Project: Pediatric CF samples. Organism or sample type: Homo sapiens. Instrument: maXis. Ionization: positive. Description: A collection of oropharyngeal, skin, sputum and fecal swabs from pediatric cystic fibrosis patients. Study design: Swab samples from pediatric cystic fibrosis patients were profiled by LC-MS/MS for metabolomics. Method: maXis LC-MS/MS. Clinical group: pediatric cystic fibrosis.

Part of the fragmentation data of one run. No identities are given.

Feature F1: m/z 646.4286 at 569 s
m/z       Height
===================
149.0584  14
245.1338  18
314.2726  11
317.1680  17
337.1057  100
472.2681  13
586.4132  16
643.4360  12
644.4069  56
646.4288  94

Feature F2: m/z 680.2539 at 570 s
m/z       Height
===================
243.0972  2
337.1030  42
338.1091  12
339.1059  3
365.1337  100
366.1372  25
677.4286  3

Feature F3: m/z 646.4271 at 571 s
m/z       Height
===================
149.0558  16
223.0944  21
234.1459  30
280.1497  24
317.1698  38
337.1030  100
586.4107  17
643.4609  26
644.4186  100
646.4280  71

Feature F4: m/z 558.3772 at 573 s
m/z       Height
===================
190.1192  34
197.0760  79
236.1247  79
237.1310  33
254.1363  100
388.2432  36
446.2492  52
448.2635  36
500.3708  45
558.3771  86

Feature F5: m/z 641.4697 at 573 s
m/z       Height
===================
216.1348  26
234.1455  41
244.1291  20
262.1419  29
263.1401  17
280.1543  100
298.1624  71
317.1695  16
337.1015  20
639.4375  29

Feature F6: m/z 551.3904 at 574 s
m/z       Height
===================
209.0732  9
211.0915  19
216.1002  6
234.1105  19
252.1248  18
254.1352  20
341.3010  14
533.3710  5
549.3725  72
551.3884  100

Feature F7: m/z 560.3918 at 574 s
m/z       Height
===================
197.0786  38
236.1278  13
254.1360  23
305.1687  14
388.2426  23
448.2653  16
500.3648  41
501.3698  11
558.3774  21
560.3903  100

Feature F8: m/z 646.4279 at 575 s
m/z       Height
===================
262.1436  14
280.1510  17
317.1686  10
337.1040  24
584.3970  8
586.4002  12
587.4036  7
643.4560  12
644.4186  21
646.4308  100

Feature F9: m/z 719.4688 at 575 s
m/z       Height
===================
184.0712  15
293.0623  10
337.1045  31
339.2947  7
361.2105  6
365.1418  8
531.3674  13
717.4689  13
717.5434  13
719.4711  100

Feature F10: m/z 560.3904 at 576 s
m/z       Height
===================
236.1246  12
254.1354  12
276.1155  9
305.1727  8
388.2420  26
448.2645  17
500.3674  35
501.3834  13
558.3716  8
560.3890  100

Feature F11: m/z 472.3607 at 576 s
m/z       Height
===================
95.0463   5
97.0611   6
107.0459  13
125.0557  55
135.0403  31
153.0511  100
154.0553  4
171.0618  90
172.0645  9
189.0698  4

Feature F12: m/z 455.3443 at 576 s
m/z       Height
===================
91.0939   8
105.0633  8
107.0797  8
133.0979  11
135.0414  8
171.0602  9
435.3306  8
439.3585  11
453.3333  15
455.3488  100

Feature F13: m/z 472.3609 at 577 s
m/z       Height
===================
95.0802   5
107.0450  10
108.0471  4
125.0562  51
135.0401  33
153.0505  89
154.0547  10
171.0620  100
172.0670  8
189.0735  4

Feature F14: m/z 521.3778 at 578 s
m/z       Height
===================
97.0620   6
100.0793  7
123.1109  6
209.1130  21
235.0882  9
265.1407  16
311.3045  6
447.3355  7
519.3605  60
521.3806  100

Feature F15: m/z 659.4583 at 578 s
m/z       Height
===================
269.1477  13
313.2720  22
334.1278  12
369.2216  15
387.2345  23
455.3673  13
483.3646  21
599.4377  29
657.4853  41
659.4539  100

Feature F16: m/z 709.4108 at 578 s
m/z       Height
===================
184.0727  5
337.1027  14
365.1337  72
366.1350  19
579.2725  4
651.3412  9
653.3491  8
654.3684  4
707.3959  44
709.4089  100

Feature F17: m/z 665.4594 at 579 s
m/z       Height
===================
185.1494  9
325.1983  9
351.1726  10
351.2112  8
409.2072  15
599.4256  43
600.4426  8
662.4632  14
663.4423  32
665.4600  100

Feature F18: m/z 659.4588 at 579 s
m/z       Height
===================
313.2748  24
353.2023  28
369.2239  25
387.2331  26
483.3716  20
577.4560  26
599.4399  42
657.4495  29
657.4886  47
659.4542  100

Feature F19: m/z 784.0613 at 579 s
m/z       Height
===================
175.1296  12
184.0694  100
185.0757  6
186.1204  6
233.1709  12
337.1019  9
474.3492  8
780.5517  9
781.5482  7
784.0621  6

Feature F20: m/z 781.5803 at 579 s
m/z       Height
===================
175.1302  25
184.0705  100
185.0708  16
233.1703  26
291.2145  19
337.1010  25
447.2922  15
505.3407  13
679.4664  16
777.5518  15

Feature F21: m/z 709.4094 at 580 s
m/z       Height
===================
184.0686  5
337.1028  53
338.1030  11
365.1329  94
366.1383  25
653.3426  10
706.4736  5
707.3944  56
707.4802  14
709.4089  100

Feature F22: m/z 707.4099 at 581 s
m/z       Height
===================
184.0696  3
297.0227  4
337.1033  100
338.1075  22
339.1087  3
365.1347  14
366.1431  2
371.0968  2
393.2941  9
705.4677  3

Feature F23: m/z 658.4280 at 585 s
m/z       Height
===================
219.1447  10
274.1364  13
292.1518  20
369.2282  12
486.2780  11
546.2963  13
598.4080  12
655.4501  14
656.4608  11
658.4284  100

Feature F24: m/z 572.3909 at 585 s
m/z       Height
===================
175.1087  8
202.1189  15
220.1317  7
248.1253  34
266.1357  41
400.2425  29
460.2642  34
461.2685  8
512.3660  27
572.3899  100

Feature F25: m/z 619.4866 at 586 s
m/z       Height
===================
319.1890  14
319.2192  25
321.2370  16
333.1619  14
335.1872  13
335.2232  9
477.3465  9
601.4678  13
617.4723  100
619.4880  64

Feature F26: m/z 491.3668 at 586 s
m/z       Height
===================
134.0804  9
143.1038  37
145.0611  9
167.0670  8
217.1211  13
233.1127  93
235.1276  24
346.2067  9
489.3607  10
491.3653  100

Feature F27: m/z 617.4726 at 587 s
m/z       Height
===================
319.2226  36
320.2270  8
321.2415  11
333.1677  15
409.3451  14
599.4599  17
601.4880  7
614.4679  17
615.4504  25
617.4717  100

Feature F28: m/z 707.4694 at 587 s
m/z       Height
===================
184.0728  9
211.1649  5
337.1033  61
338.1073  21
365.1336  100
366.1400  32
395.3694  5
705.4330  5
705.4846  15
707.4733  35

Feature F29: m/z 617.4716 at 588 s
m/z       Height
===================
173.0985  12
175.1501  9
277.1552  9
317.1751  10
319.2219  32
321.2339  20
335.1814  12
427.3583  9
615.4540  28
617.4780  100

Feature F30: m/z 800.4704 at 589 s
m/z       Height
===================
184.0713  13
211.1646  10
337.1031  67
338.1070  15
413.2690  12
486.3529  100
487.3517  30
489.3557  28
797.5618  14
798.5878  9

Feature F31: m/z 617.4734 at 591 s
m/z       Height
===================
319.2219  71
320.2240  13
321.2393  13
322.2406  5
333.1670  7
336.2215  7
337.2252  5
615.4232  20
615.4650  49
617.4691  100

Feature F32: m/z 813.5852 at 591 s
m/z       Height
===================
157.1202  53
175.1287  63
184.0709  100
186.1202  30
233.1725  60
291.2144  45
503.3290  37
810.5863  30
811.6043  31
813.5740  62

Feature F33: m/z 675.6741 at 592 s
m/z       Height
===================
279.0853  9
321.3137  9
337.1028  99
338.1093  14
338.3387  35
339.3411  13
365.1341  100
366.1365  8
617.4149  5
673.4565  15

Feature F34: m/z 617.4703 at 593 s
m/z       Height
===================
311.2982  9
319.2206  45
320.2262  8
321.2368  11
333.1675  8
335.1824  8
337.2292  8
614.5142  8
615.4550  68
617.4666  100

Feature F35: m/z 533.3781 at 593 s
m/z       Height
===================
111.0828  5
143.0325  5
177.1136  6
185.1550  6
191.1026  5
191.1436  5
249.1149  6
475.3716  6
531.3617  23
533.3770  100

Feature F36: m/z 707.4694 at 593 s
m/z       Height
===================
214.1152  6
243.0938  7
337.1017  11
365.1349  100
366.1383  19
413.2942  9
423.1997  13
519.3596  7
705.4794  10
707.4684  97

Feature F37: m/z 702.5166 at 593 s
m/z       Height
===================
213.1086  31
227.1236  74
337.1068  32
339.2867  30
365.1323  100
383.2031  89
401.2166  48
497.3857  50
511.4039  50
667.4761  37

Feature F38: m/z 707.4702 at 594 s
m/z       Height
===================
337.1034  7
365.1357  100
366.1363  35
413.3007  6
423.1975  5
519.3708  4
533.3780  7
705.4564  10
705.5099  9
707.4717  79

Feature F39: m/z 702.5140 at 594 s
m/z       Height
===================
157.0819  32
175.0928  29
227.1281  51
295.2253  24
365.1336  100
383.2072  71
401.2142  57
497.3835  49
667.4775  26
699.4821  30

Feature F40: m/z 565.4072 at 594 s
m/z       Height
===================
127.0686  9
169.1200  9
195.0995  9
197.1480  12
261.2204  9
307.1837  10
310.3039  17
355.3205  9
563.4210  31
565.4004  100

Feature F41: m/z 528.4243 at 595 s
m/z       Height
===================
129.0516  9
149.0933  31
163.1081  16
167.1024  60
168.1072  8
179.1002  15
191.1044  39
209.1140  100
210.1201  10
493.3928  12

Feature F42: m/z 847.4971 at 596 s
m/z       Height
===================
333.1634  2
337.1005  12
365.1283  3
503.3368  2
507.4051  3
533.3797  100
534.3847  27
535.3901  10
844.6147  2
845.5522  2

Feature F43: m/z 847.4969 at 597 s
m/z       Height
===================
337.1026  15
338.1073  3
365.1344  5
505.3827  2
531.3662  4
533.3798  100
534.3832  31
535.3840  7
652.5800  2
843.6069  3

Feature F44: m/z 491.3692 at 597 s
m/z       Height
===================
129.0662  4
145.0977  4
173.1253  4
213.1850  4
235.1316  5
318.3152  3
488.3567  5
489.2964  5
489.3594  15
491.3709  100

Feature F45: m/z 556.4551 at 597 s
m/z       Height
===================
109.0611  60
124.0914  62
127.0714  65
146.1018  66
151.0733  53
161.1242  66
357.0660  68
365.1320  57
397.2892  100
554.4094  95

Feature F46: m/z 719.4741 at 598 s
m/z       Height
===================
149.0894  7
184.0711  24
263.2539  8
337.1078  9
338.1087  8
339.2913  13
531.3545  9
533.3790  15
717.4932  33
719.4683  100

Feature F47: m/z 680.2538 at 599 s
m/z       Height
===================
337.1018  48
338.1052  11
365.1336  100
366.1382  20
367.1375  3
677.4682  2
678.4476  2

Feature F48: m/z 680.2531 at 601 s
m/z       Height
===================
337.1014  50
338.1064  9
365.1336  100
366.1370  23
367.1413  4
677.4657  2
677.4908  2

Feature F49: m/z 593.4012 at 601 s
m/z       Height
===================
199.1623  13
213.0744  27
335.2178  19
423.3642  12
479.2534  16
480.2559  14
533.3809  24
591.4177  39
591.4572  38
593.3983  100

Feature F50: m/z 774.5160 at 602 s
m/z       Height
===================
184.0714  43
337.1021  70
338.1073  12
365.1311  43
459.3364  10
714.4937  10
770.5877  10
771.5958  10
772.5023  34
774.5121  100

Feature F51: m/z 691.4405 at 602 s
m/z       Height
===================
205.0816  8
251.0870  13
252.0920  9
269.1018  6
325.1607  10
519.3063  7
631.4117  16
688.4725  24
689.4802  22
691.4413  100

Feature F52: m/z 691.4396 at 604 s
m/z       Height
===================
205.0820  11
251.0893  27
252.0924  8
253.1013  7
269.1004  19
631.4153  10
632.4284  7
688.4749  24
689.4681  16
691.4409  100

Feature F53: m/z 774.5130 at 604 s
m/z       Height
===================
184.0753  11
295.1126  7
335.1655  7
337.1039  20
352.1752  9
365.1367  7
459.3423  22
714.4882  12
772.4955  8
774.5126  100

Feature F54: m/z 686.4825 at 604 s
m/z       Height
===================
233.0799  25
251.0898  64
269.0992  100
270.0948  13
290.1448  11
308.1456  35
325.1629  12
364.2133  13
628.4563  12
683.5227  12

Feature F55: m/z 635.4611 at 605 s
m/z       Height
===================
155.1430  11
161.1290  13
199.1640  12
211.0947  34
239.1454  12
255.2126  15
321.2399  10
632.4570  15
633.4349  100
635.4568  89

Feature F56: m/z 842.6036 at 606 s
m/z       Height
===================
117.0882  65
175.1301  81
215.1608  38
233.1711  64
389.2503  38
503.3735  80
505.3268  33
621.4138  33
840.1242  50
842.6000  100

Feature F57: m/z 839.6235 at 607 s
m/z       Height
===================
115.0748  19
157.1198  17
175.1283  49
186.1191  12
233.1727  34
291.2190  14
407.3032  12
563.3676  13
837.4625  100
839.6189  18

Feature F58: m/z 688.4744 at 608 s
m/z       Height
===================
195.1205  9
251.0911  34
269.0979  41
308.1469  12
326.1643  8
628.4594  10
629.4594  9
685.5009  9
686.4615  12
688.4733  100

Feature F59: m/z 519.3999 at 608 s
m/z       Height
===================
190.1184  16
191.1020  21
233.1117  19
250.1397  46
261.1487  11
263.1601  17
319.2217  43
517.3765  11
517.4179  17
519.4041  100

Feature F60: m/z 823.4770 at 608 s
m/z       Height
===================
133.0814  17
184.0734  13
221.1243  12
325.2724  38
355.0273  13
496.8325  12
509.4017  12
820.5124  15
821.5665  18
823.4815  100

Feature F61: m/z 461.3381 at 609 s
m/z       Height
===================
157.1148  9
166.0924  7
177.0524  7
245.1427  8
253.1847  6
325.3682  6
402.3705  7
443.3298  33
444.3261  10
461.3366  100

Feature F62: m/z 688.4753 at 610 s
m/z       Height
===================
227.1235  18
245.1347  11
251.0894  30
269.0996  23
270.1014  10
387.2380  12
628.4536  18
629.4554  10
653.5028  11
688.4744  100

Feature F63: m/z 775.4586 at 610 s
m/z       Height
===================
161.1297  10
184.0710  13
293.2067  12
319.2204  12
323.2569  11
337.1029  100
338.1096  18
365.1307  26
772.5169  15
773.5209  29

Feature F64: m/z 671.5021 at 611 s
m/z       Height
===================
137.0949  67
149.0932  95
263.1989  47
378.2306  50
417.2259  63
511.3955  74
601.4131  66
602.4071  71
669.4688  100
669.5096  69

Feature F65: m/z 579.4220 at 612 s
m/z       Height
===================
113.0813  7
133.0849  7
143.1081  11
179.0674  7
211.0840  11
267.1531  10
305.6975  10
307.1785  7
577.4111  36
579.4235  100

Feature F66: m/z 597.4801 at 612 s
m/z       Height
===================
179.0661  12
183.0997  11
189.0499  10
192.1370  22
207.0625  29
225.0718  100
262.1043  19
264.1197  52
281.1362  10
317.1691  21

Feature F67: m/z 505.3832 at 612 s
m/z       Height
===================
133.0961  9
221.1053  8
236.1302  7
247.1307  7
249.1212  7
267.1216  7
364.2610  7
365.1269  9
462.3596  9
505.3839  100

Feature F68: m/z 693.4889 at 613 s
m/z       Height
===================
167.1397  17
195.1183  29
233.0795  19
251.0880  42
323.2568  22
357.2701  22
632.4467  25
690.4684  34
691.4794  100
693.4789  89

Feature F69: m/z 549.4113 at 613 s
m/z       Height
===================
105.0283  9
126.0527  11
209.1095  11
233.0892  9
251.0496  9
277.2127  12
337.1030  19
481.3551  14
547.3886  100
549.4080  48

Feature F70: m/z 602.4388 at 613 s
m/z       Height
===================
161.0569  11
179.0646  16
207.0621  42
225.0728  100
281.1360  15
317.1697  29
490.3128  18
545.3801  12
600.4202  14
602.4366  72

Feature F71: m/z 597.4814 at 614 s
m/z       Height
===================
183.0997  18
190.1224  29
192.1342  28
209.1129  17
225.0713  100
262.1023  17
264.1197  100
265.1227  20
282.1332  38
317.1728  31

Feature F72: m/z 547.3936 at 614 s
m/z       Height
===================
81.0603   8
100.1056  7
169.1482  6
195.1208  7
210.1308  6
225.1881  7
337.1014  43
365.1309  7
545.3907  16
547.3983  100

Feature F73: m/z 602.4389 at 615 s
m/z       Height
===================
197.0756  11
207.0622  23
225.0739  48
317.1696  71
318.1750  12
319.1845  16
345.2071  16
490.3106  31
600.4157  13
602.4390  100

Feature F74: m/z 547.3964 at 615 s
m/z       Height
===================
95.0806   10
123.0357  6
179.0640  7
233.0720  7
333.2394  5
337.0981  13
477.3571  5
489.3684  6
502.3928  5
547.3925  100

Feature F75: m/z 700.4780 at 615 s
m/z       Height
===================
167.1020  6
262.2473  7
320.1455  28
339.2852  13
588.3510  12
640.4692  13
641.4582  7
697.5544  26
698.5594  26
700.4727  100

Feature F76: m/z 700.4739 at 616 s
m/z       Height
===================
207.1345  9
256.1284  7
320.1451  23
339.2895  10
588.3425  6
640.4482  11
697.4897  6
697.5547  30
698.5615  18
700.4742  100

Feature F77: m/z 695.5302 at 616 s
m/z       Height
===================
256.1289  15
274.1348  9
292.1499  14
302.1353  19
320.1458  100
321.1458  16
322.1508  9
692.4981  10
693.4863  18
693.5272  14

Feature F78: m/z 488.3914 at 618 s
m/z       Height
===================
109.0982  18
120.0915  3
127.1091  53
129.1100  3
175.1211  3
327.2517  100
328.2557  13
444.8218  4
467.3682  4
485.3643  6

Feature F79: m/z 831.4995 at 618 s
m/z       Height
===================
233.1114  47
337.1020  52
338.1033  4
365.1343  38
517.3853  100
518.3880  20
519.3640  19
520.3787  6
829.5556  6
829.6312  15

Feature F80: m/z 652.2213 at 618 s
m/z       Height
===================
337.1020  100
338.1042  17
339.1099  4
649.4910  3

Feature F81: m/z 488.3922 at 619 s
m/z       Height
===================
81.0534   6
127.1069  32
145.0634  7
151.0751  7
215.0650  7
277.0996  8
327.2497  100
328.2530  34
397.2984  6
467.3661  7

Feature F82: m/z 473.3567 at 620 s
m/z       Height
===================
94.0677   6
109.0957  7
140.0741  6
160.1201  6
191.0984  12
217.1098  7
286.0288  8
337.1072  10
471.3820  5
473.3556  100

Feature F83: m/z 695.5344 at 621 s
m/z       Height
===================
134.0891  10
195.1189  10
302.1324  14
320.1462  25
325.2677  25
415.2073  10
525.3495  15
692.5042  17
693.5152  24
695.5383  100

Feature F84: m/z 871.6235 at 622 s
m/z       Height
===================
157.1181  57
175.1270  72
186.1190  44
215.1394  33
233.1683  60
244.1620  35
273.1861  67
621.4085  54
869.7109  53
871.6180  100

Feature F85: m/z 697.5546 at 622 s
m/z       Height
===================
167.1071  6
223.1308  6
302.1377  6
320.1466  13
365.1322  8
417.2263  7
588.3422  7
694.5344  6
695.5417  71
697.5549  100

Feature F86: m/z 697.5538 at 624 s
m/z       Height
===================
133.0990  6
167.1100  6
231.0585  5
261.1053  8
262.2469  9
295.1640  5
540.3900  5
694.4686  9
695.5407  52
697.5608  100

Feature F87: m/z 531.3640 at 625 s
m/z       Height
===================
107.0704  4
123.1124  5
185.1465  11
197.2516  5
247.1298  9
248.1327  6
375.2901  10
376.2925  6
529.4250  6
531.3661  100

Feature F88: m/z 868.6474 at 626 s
m/z       Height
===================
115.0706  44
117.0856  86
175.1288  75
233.1724  100
244.1665  70
291.2125  80
302.2018  54
331.2324  48
389.2541  54
621.4156  55

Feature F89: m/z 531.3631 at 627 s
m/z       Height
===================
153.1089  7
169.1193  5
185.1510  16
217.1548  6
232.1019  6
247.1183  6
263.8578  7
379.3290  6
529.3815  12
531.3630  100

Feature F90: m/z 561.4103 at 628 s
m/z       Height
===================
153.0919  5
199.1040  5
275.1152  7
275.1570  8
277.1360  7
280.1907  6
305.1700  5
559.3903  12
559.5164  40
561.4084  100

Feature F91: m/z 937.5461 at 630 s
m/z       Height
===================
193.1191  5
265.1781  7
307.2619  9
308.2592  5
347.2391  4
470.1066  5
933.7269  4
935.5301  13
935.7488  4
937.5454  100

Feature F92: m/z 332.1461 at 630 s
m/z       Height
===================
78.0351   3
105.0292  86
106.0379  8
106.0895  3
119.0780  2
149.0557  100
150.0611  19
161.1251  2
243.1437  3
329.2986  4

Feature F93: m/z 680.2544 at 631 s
m/z       Height
===================
199.1662  2
337.1027  42
338.1076  9
365.1339  100
366.1377  23
367.1352  3
677.4801  2

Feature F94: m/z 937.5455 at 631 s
m/z       Height
===================
175.1300  10
226.9505  5
307.2582  9
323.2604  6
365.1431  6
389.2568  5
496.8225  5
768.4391  5
935.5284  16
937.5463  100

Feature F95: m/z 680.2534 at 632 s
m/z       Height
===================
337.1028  47
338.1069  11
365.1346  100
366.1368  26
367.1382  3
677.4871  3

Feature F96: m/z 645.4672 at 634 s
m/z       Height
===================
149.0565  11
199.1364  8
293.2101  9
325.2787  8
337.1027  13
361.1926  14
411.3632  28
642.4236  10
643.4538  15
645.4647  100

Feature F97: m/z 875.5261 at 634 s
m/z       Height
===================
117.0899  7
166.1266  6
175.1274  7
337.1007  10
533.4084  5
561.4116  100
562.4171  35
563.4166  7
873.5949  11
873.6358  10

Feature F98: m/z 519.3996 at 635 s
m/z       Height
===================
133.0812  4
235.1265  53
236.1251  7
237.1306  7
250.1091  5
284.2665  5
337.0948  7
517.3829  16
517.4314  9
519.3984  100

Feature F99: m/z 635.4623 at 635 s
m/z       Height
===================
199.1649  21
211.0914  100
267.2293  9
337.1033  10
411.3476  10
617.4551  95
618.4481  27
631.4900  10
633.4611  51
635.4605  52

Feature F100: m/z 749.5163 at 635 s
m/z       Height
===================
229.1299  8
307.2595  18
337.1065  9
361.2681  10
561.4092  12
605.5353  12
606.5545  11
746.5339  19
747.5360  16
749.5178  100

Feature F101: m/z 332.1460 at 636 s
m/z       Height
===================
91.0524   3
105.0293  58
106.0361  10
119.0452  3
149.0324  2
149.0560  100
150.0586  14
162.0602  3
238.0194  3
240.2558  5

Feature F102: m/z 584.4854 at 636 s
m/z       Height
===================
123.0785  7
299.3013  14
301.1403  32
303.1508  19
329.2111  19
397.3416  56
398.3535  19
411.3596  100
412.3650  36
581.4390  11

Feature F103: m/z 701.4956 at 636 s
m/z       Height
===================
307.2630  23
317.1638  10
339.2865  10
415.2036  16
417.2194  60
697.5566  12
698.5544  41
698.9846  11
699.4900  19
701.4916  100

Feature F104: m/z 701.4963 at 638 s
m/z       Height
===================
163.0718  10
317.1740  7
415.2052  9
417.2250  52
418.2284  9
419.2310  9
698.5532  23
699.4772  28
699.5667  10
701.4969  100

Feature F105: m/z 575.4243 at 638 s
m/z       Height
===================
109.0628  10
265.1657  15
319.1853  44
337.0998  34
417.3260  24
418.3298  11
418.3527  19
459.3396  11
573.4126  30
575.4223  100

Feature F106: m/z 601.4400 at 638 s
m/z       Height
===================
315.1548  34
317.1697  100
318.1718  27
319.1847  22
365.1304  19
411.3585  34
412.3613  30
599.4256  37
599.4801  19
601.4343  49

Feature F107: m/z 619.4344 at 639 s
m/z       Height
===================
149.1287  6
177.0846  5
177.1134  7
195.0953  8
209.0727  13
338.2358  6
347.2133  6
616.4219  6
617.4351  35
619.4395  100

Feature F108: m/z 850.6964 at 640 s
m/z       Height
===================
221.1359  8
307.2579  100
308.2639  41
337.1039  21
351.2827  15
782.5316  9
782.5828  13
847.5988  11
847.6397  10
848.6075  10

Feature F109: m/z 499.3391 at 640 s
m/z       Height
===================
109.1000  8
147.1107  7
153.0817  8
184.8834  11
226.9448  6
240.9121  7
365.1317  15
375.2535  7
497.4204  9
499.3418  100

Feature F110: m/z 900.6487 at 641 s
m/z       Height
===================
117.0865  94
175.1283  51
233.1697  84
302.2066  49
389.2542  78
505.3312  51
621.4218  84
897.5994  53
897.6540  53
898.6639  100

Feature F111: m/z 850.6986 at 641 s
m/z       Height
===================
227.2018  9
307.2630  100
308.2679  29
309.2746  16
782.5720  15
783.5690  10
847.5909  16
847.6918  9
848.6068  16
850.7097  17

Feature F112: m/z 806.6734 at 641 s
m/z       Height
===================
177.1101  10
245.2261  11
307.2621  100
308.2625  14
323.2560  16
337.1062  20
605.5331  9
802.5600  12
803.5355  12
804.5439  16

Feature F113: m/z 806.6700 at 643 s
m/z       Height
===================
307.2614  100
308.2640  34
323.2551  30
337.1042  19
365.1286  15
366.1370  15
803.5622  12
803.5975  12
804.5510  14
806.6655  14

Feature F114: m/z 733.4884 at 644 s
m/z       Height
===================
184.0701  34
297.0931  14
297.2344  12
335.2202  10
339.2523  13
621.3596  10
673.4573  19
730.5297  20
731.5212  32
733.4830  100

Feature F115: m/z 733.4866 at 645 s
m/z       Height
===================
184.0716  34
297.0941  18
335.2159  9
673.4581  7
675.4891  6
729.5274  8
730.5257  19
731.5301  21
731.5883  14
733.4869  100

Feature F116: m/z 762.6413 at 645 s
m/z       Height
===================
184.0697  100
185.0693  10
307.2607  52
308.2648  14
323.2591  8
337.1038  9
445.2279  8
759.5096  7
760.5327  7
760.5695  11

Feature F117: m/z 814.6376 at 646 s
m/z       Height
===================
184.0700  31
337.1021  73
365.1338  32
499.3752  100
634.5704  53
635.5688  33
652.5811  56
653.5867  28
811.6188  76
812.6248  54

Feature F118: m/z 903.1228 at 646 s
m/z       Height
===================
175.1286  45
215.1425  37
505.3364  40
764.5617  63
765.5632  48
900.1396  47
900.6443  100
901.1448  63
901.6071  52
903.1226  54
